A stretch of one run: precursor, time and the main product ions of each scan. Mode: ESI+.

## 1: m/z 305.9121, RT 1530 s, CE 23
m/z 56.0641/79, 62.0107/76, 68.0890/76, 70.9091/100, 73.9255/91, 80.8682/83, 106.1046/79, 116.8433/78, 128.0029/82, 146.9647/76, 258.9767/90.

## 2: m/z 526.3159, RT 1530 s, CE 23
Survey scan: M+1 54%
m/z 133.0035/100, 194.9835/85, 201.2538/85, 437.1997/86.

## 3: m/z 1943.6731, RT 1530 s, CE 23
m/z 161.5659/87, 266.3148/80, 305.0809/100, 419.0845/84, 527.4437/82, 1066.7872/91, 1282.5370/92, 1913.7207/97.

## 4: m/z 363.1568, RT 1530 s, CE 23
m/z 65.9702/17, 70.8885/20, 110.1256/19, 122.9491/17, 233.0545/27, 363.1564/100.

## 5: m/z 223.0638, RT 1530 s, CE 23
m/z 50.0786/14, 73.0830/13, 75.8838/13, 90.8943/13, 147.8211/13, 223.0635/100.

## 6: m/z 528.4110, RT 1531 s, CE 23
m/z 69.9892/84, 81.0532/88, 157.8727/100, 201.0698/96, 372.6854/87.

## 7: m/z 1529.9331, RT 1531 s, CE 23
m/z 192.5174/74, 214.3031/75, 380.0283/86, 388.2437/100, 478.4313/75, 485.0531/71, 529.7872/77, 784.2502/85, 879.9557/84, 920.8598/91, 1005.0223/80, 1035.9656/93, 1058.6907/82, 1353.6145/85.

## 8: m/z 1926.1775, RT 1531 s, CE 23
m/z 151.9581/95, 154.8026/86, 156.3285/95, 395.8239/91, 395.8566/100, 418.4837/91, 429.9426/88, 521.8594/86, 644.8356/97, 707.4019/85, 1333.7408/88, 1778.3507/99.

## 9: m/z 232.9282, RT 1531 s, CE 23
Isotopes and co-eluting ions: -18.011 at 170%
m/z 109.0798/96, 113.9332/87, 133.8862/96, 193.0603/100.

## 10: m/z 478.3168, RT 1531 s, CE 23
m/z 184.0479/84, 250.7310/100, 263.9925/83, 398.1288/98.

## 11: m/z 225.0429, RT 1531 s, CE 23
m/z 53.5438/22, 54.2807/20, 54.5459/19, 59.3174/18, 72.1395/17, 84.5094/19, 225.0427/100.

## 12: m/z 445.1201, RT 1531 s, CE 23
m/z 73.8980/40, 138.0174/46, 178.1955/45, 202.0655/74, 244.2365/41, 359.0276/100, 400.0862/47.

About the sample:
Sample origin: Homo sapiens
Mass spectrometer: Thermo Orbitrap Exploris 240
Preparation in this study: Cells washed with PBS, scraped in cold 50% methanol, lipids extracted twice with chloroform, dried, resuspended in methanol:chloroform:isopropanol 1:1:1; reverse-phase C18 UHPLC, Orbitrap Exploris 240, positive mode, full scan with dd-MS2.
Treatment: HCMV infection (TB40/E-GFP)
Material: cultured fibroblast cells
Time: 24 hours post infection
Strain: HFF-hTERT fibroblasts
Run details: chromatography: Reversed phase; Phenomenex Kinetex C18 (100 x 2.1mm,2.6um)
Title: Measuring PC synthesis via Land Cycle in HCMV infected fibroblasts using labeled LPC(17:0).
